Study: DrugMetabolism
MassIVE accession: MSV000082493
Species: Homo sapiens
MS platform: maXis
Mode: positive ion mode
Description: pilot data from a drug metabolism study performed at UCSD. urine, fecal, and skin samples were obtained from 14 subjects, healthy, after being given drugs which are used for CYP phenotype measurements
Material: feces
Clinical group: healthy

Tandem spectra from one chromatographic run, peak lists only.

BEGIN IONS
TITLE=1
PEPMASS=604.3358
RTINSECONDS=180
89.0490 10
131.0009 6
131.0768 8
133.0840 21
144.0695 10
147.0626 7
188.0966 8
207.0865 7
221.1410 8
283.1864 7
334.9227 7
337.1021 8
365.1407 11
374.3683 7
409.2605 12
425.3225 8
450.1091 8
455.1612 8
461.4855 6
516.9216 7
538.0346 9
554.3431 9
568.9026 9
593.3466 12
601.3383 9
601.8210 7
601.9976 8
604.3387 100
END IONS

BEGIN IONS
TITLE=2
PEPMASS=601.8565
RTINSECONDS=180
89.0541 45
107.0664 25
133.0838 88
136.0726 29
144.0736 32
166.0890 31
177.1145 100
179.0036 21
183.1081 23
221.1412 36
233.0785 21
243.1529 30
261.1183 23
291.1107 33
328.3112 26
337.1062 35
353.2100 25
359.0084 26
365.1385 21
410.0962 25
490.5933 37
493.9247 30
500.8336 27
511.0523 30
524.9445 21
548.8007 38
563.6863 22
593.8406 32
END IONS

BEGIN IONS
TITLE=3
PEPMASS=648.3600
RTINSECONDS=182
297.1769 2
337.1048 100
338.1104 12
645.8801 3
648.3608 15
END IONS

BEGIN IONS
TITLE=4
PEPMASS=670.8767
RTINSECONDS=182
111.0852 9
157.1029 7
166.0859 7
177.1098 7
189.1055 7
195.1145 7
203.1444 7
221.1136 7
221.1317 7
223.1463 6
225.1390 6
337.0993 10
340.9196 8
348.1532 6
356.1480 7
373.1060 6
381.2507 8
404.9096 8
422.8975 8
452.1935 7
522.9816 7
524.5038 8
546.0231 7
574.5479 6
582.0148 7
644.7742 10
667.8638 8
670.8759 100
END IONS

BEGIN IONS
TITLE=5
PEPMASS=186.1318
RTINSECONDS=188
75.0191 6
76.9989 11
85.0068 6
112.0725 5
113.9619 10
116.9434 8
121.0655 15
124.0066 7
127.0912 11
135.0847 8
145.0999 11
163.1140 100
163.9414 8
181.1228 19
181.9501 14
END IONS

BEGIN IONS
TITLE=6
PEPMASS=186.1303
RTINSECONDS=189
75.0232 16
77.0020 7
93.0295 7
99.0610 9
103.0504 6
105.0283 6
127.0917 18
131.9342 6
145.1019 42
161.0054 10
162.0710 5
163.1123 100
163.9425 7
178.9806 5
179.0696 7
181.1314 16
182.1262 9
186.1310 23
END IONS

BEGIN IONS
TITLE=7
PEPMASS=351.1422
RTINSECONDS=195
120.9758 15
143.9747 16
195.0593 17
209.1313 10
221.1042 23
227.9304 10
230.9578 12
233.0921 8
249.9988 18
256.8766 9
267.0232 24
271.0924 11
283.9615 15
287.0629 18
287.2572 9
291.1591 19
292.9329 11
295.2214 9
299.2840 11
307.0724 14
313.0244 12
314.9815 8
328.0449 12
333.1673 9
339.1678 14
349.1561 35
349.1954 21
351.1402 100
END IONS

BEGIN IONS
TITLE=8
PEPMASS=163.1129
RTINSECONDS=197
79.0154 14
89.0380 27
93.0664 14
105.0297 20
107.0497 22
110.0395 29
113.9611 21
128.0473 28
137.0469 39
138.0536 28
139.9733 20
140.0563 29
148.0836 18
153.0335 27
163.1168 100
END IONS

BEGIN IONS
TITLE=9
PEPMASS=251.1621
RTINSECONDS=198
85.0637 8
125.0908 7
149.0527 6
151.0766 8
158.9051 7
170.9229 6
186.9826 8
233.1555 19
234.1599 6
245.1045 6
251.1651 100
END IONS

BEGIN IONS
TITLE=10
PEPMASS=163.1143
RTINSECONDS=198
105.0305 100
113.0418 21
118.0276 30
128.0495 33
131.0510 40
133.0385 37
137.0526 57
140.0570 69
145.1014 58
149.0633 40
160.0730 80
END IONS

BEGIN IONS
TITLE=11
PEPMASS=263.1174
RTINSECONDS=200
105.0286 24
106.0261 14
127.0705 18
174.9948 13
181.9235 10
184.9652 14
191.7798 13
197.9578 17
200.0996 14
222.9466 12
235.0870 13
241.0899 10
255.1266 19
261.1086 90
263.1198 100
END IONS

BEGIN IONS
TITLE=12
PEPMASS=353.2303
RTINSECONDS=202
120.9779 5
123.1160 4
157.1210 5
160.9885 6
204.9645 6
205.0819 6
211.1353 5
226.1053 5
229.0387 4
243.1031 6
244.0978 5
268.1665 5
286.0950 3
298.0342 3
304.1541 5
305.6810 5
307.1844 6
313.0946 4
314.0917 3
323.1723 3
331.0125 3
331.0599 3
332.0668 4
333.0300 3
333.1924 4
342.0738 5
351.2087 6
353.2312 100
END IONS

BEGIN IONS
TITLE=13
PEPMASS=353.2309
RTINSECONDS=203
149.0592 10
163.0712 5
198.0627 5
253.1205 4
259.9642 4
280.0536 5
287.0021 5
289.2133 3
292.9034 4
295.0819 6
296.0908 4
305.0782 6
308.0881 4
312.0773 3
313.0464 4
313.1070 4
331.0632 17
333.0500 5
351.1426 3
351.1724 5
351.2102 5
353.2306 100
END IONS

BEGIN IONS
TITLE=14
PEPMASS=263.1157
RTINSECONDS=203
123.0019 3
215.2217 2
261.1107 100
261.1528 3
263.1153 39
END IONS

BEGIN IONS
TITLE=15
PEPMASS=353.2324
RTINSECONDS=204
127.1120 7
149.0582 5
158.1131 7
179.1412 6
197.0062 4
212.1030 5
214.0354 5
215.0186 6
217.0483 6
254.9275 7
264.8585 4
280.0360 9
287.1267 7
295.0479 6
301.0899 5
311.0329 4
313.0597 4
313.0966 5
319.2111 5
324.0265 7
324.0671 4
348.0117 8
351.1406 5
353.2316 100
END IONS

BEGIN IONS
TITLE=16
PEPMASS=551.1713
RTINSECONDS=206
76.0355 11
99.0402 9
175.1177 8
237.0362 13
295.0854 28
296.0893 8
311.1494 9
312.1080 12
313.0525 26
313.0988 25
329.0284 8
331.0587 100
332.0591 12
333.0570 27
337.1100 8
338.1328 9
343.2682 13
399.1100 14
460.1347 10
476.9791 8
478.0046 14
506.0239 11
508.0334 10
512.2074 10
513.0646 12
515.1960 55
516.2104 20
549.2888 26
END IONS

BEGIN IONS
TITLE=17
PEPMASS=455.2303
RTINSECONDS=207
103.0714 7
105.0351 10
125.0959 6
135.0702 10
167.1076 7
209.9471 8
211.0913 7
271.0306 10
271.0559 9
271.1204 8
273.2470 7
306.3088 6
307.1460 7
315.0822 8
334.0959 14
365.3607 6
371.9802 8
389.2046 10
399.0461 8
400.4737 7
401.1776 7
407.2276 6
423.1763 6
425.2695 8
433.4733 7
437.1930 8
441.4700 6
455.2290 100
END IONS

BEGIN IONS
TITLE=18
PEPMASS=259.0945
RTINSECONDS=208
105.0303 7
160.9848 4
165.0870 4
210.9027 4
235.9272 4
237.0853 7
256.9159 4
259.0963 100
END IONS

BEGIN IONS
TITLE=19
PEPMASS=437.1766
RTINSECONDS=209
123.0532 5
149.0593 7
150.0109 5
160.9846 6
174.0880 9
176.1124 5
233.0777 6
235.1324 23
248.0589 6
261.1068 5
261.1901 7
308.9456 9
317.6984 8
331.0659 7
337.1051 10
367.4291 5
368.9981 8
377.1564 56
389.9264 9
393.1990 6
395.0993 6
399.1023 8
420.2440 6
422.9982 5
434.8939 8
435.0448 6
435.1617 100
435.2712 29
END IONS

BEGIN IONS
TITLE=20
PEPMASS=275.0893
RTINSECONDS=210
132.9815 9
166.9373 6
175.0956 10
191.9691 10
192.9348 8
201.0397 6
215.0612 8
230.0788 15
239.0192 10
259.0875 7
275.0885 100
END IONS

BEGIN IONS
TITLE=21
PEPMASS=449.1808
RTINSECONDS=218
109.0985 4
130.0560 4
151.0902 4
197.0148 4
213.1069 3
221.0547 4
282.1478 3
298.1459 3
314.0802 4
316.7356 4
322.9740 5
333.0832 3
337.1094 8
347.0152 3
350.6541 4
353.1437 3
362.0846 3
397.0339 4
397.1334 4
405.6832 4
409.0549 4
429.2641 4
445.0428 3
446.4257 4
447.0053 3
447.0345 3
447.2418 4
449.1802 100
END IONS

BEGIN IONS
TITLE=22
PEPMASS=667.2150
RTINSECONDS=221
328.8482 2
337.1064 51
338.1069 12
339.1041 3
353.0986 100
354.1048 13
381.0772 2
622.0399 2
END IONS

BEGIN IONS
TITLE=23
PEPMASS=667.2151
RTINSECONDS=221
281.9850 3
335.0396 3
337.1044 52
338.0986 7
339.1552 2
342.6744 3
351.1247 3
352.1864 2
353.1006 100
354.1040 21
354.2526 3
355.1096 5
356.1135 4
389.6712 2
398.1395 3
410.2676 3
417.1589 3
445.1156 3
456.9904 3
461.4962 2
469.0520 2
502.0645 3
506.6858 3
531.0240 2
547.1962 2
602.0252 3
664.3633 2
665.4342 3
END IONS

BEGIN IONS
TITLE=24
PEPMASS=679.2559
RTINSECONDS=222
240.1695 5
311.1510 5
335.1804 5
337.1092 37
338.1116 7
339.1082 6
365.1361 100
366.1396 21
367.1397 7
367.1929 5
389.0791 5
417.0858 5
444.2470 7
445.2008 6
482.1545 5
482.3511 5
485.8612 8
511.9792 7
518.2564 5
521.9839 5
543.3119 6
559.3004 7
587.0301 5
589.2307 5
594.0834 8
617.0527 7
671.0034 5
677.3527 8
END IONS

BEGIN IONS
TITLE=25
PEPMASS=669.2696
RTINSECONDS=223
195.1011 5
227.1413 6
279.0246 8
297.0768 8
337.1047 90
338.1097 26
338.1514 5
353.1010 98
353.2204 9
354.0956 7
357.2103 6
383.0172 8
404.1703 6
463.2667 8
468.9406 6
489.2032 5
508.9291 6
550.2244 10
556.0072 5
567.1339 8
576.0373 6
604.0225 6
609.2477 33
610.0569 6
622.0320 12
665.3282 6
667.2113 7
669.2728 100
END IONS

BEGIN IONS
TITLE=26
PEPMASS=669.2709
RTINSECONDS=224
120.9837 4
127.0728 5
179.1126 4
197.1128 4
278.1497 4
337.1068 100
338.1097 15
353.1002 76
353.1717 4
354.0984 21
371.1789 6
373.0944 4
381.1331 4
398.9503 4
467.9478 4
477.9949 4
486.9990 5
515.5202 4
549.2281 8
571.0076 4
585.1929 4
593.0707 4
609.2504 15
610.1505 4
621.9984 6
634.9540 4
651.4379 5
669.2706 52
END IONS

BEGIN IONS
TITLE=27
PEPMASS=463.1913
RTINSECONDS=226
143.0350 5
164.9498 7
165.0563 5
210.9423 5
233.0706 6
235.0126 7
285.0441 11
296.2379 4
299.1179 8
310.9914 4
314.9315 6
314.9713 5
316.0986 8
327.1290 4
353.0323 5
363.9690 6
367.0509 6
367.1532 5
373.0278 6
386.8625 6
390.1747 5
406.0273 6
429.0534 9
439.9567 5
446.2222 5
461.1728 6
461.2337 6
463.1968 100
END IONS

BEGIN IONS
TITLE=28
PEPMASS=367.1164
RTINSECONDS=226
226.9243 7
233.0866 8
243.1013 8
244.1024 7
260.0851 7
267.1001 4
278.9401 6
296.1971 7
297.1080 7
311.1300 4
320.0562 4
321.1730 4
331.1924 4
337.8839 5
338.0438 6
338.6865 4
339.2185 6
345.2004 4
365.1403 100
365.2563 5
367.1131 18
END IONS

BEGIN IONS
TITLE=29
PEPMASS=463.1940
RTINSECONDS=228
109.0597 3
139.1110 3
163.0403 3
164.0829 2
179.1212 2
223.1043 2
239.0689 4
251.0160 3
259.1215 3
290.1359 3
308.1176 3
308.2137 2
315.0108 3
360.1653 3
362.8826 3
375.2230 2
384.0453 3
385.0480 3
399.0239 3
403.1837 3
403.3002 3
409.0098 3
411.1416 2
416.9994 3
426.1771 2
461.2202 8
461.2949 7
463.1936 100
END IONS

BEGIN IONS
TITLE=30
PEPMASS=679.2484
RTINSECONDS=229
89.0577 10
183.1162 6
262.1772 8
267.1323 8
303.1230 7
337.1063 55
338.0817 8
338.1169 9
349.1411 8
363.2544 7
365.1379 100
366.1360 13
369.2142 9
402.0685 6
406.0347 5
423.9113 5
472.1022 6
477.0345 6
497.0311 8
512.1401 7
513.0373 6
549.0181 8
579.1516 6
584.3451 7
631.6456 7
643.0945 6
675.0466 6
675.2279 6
END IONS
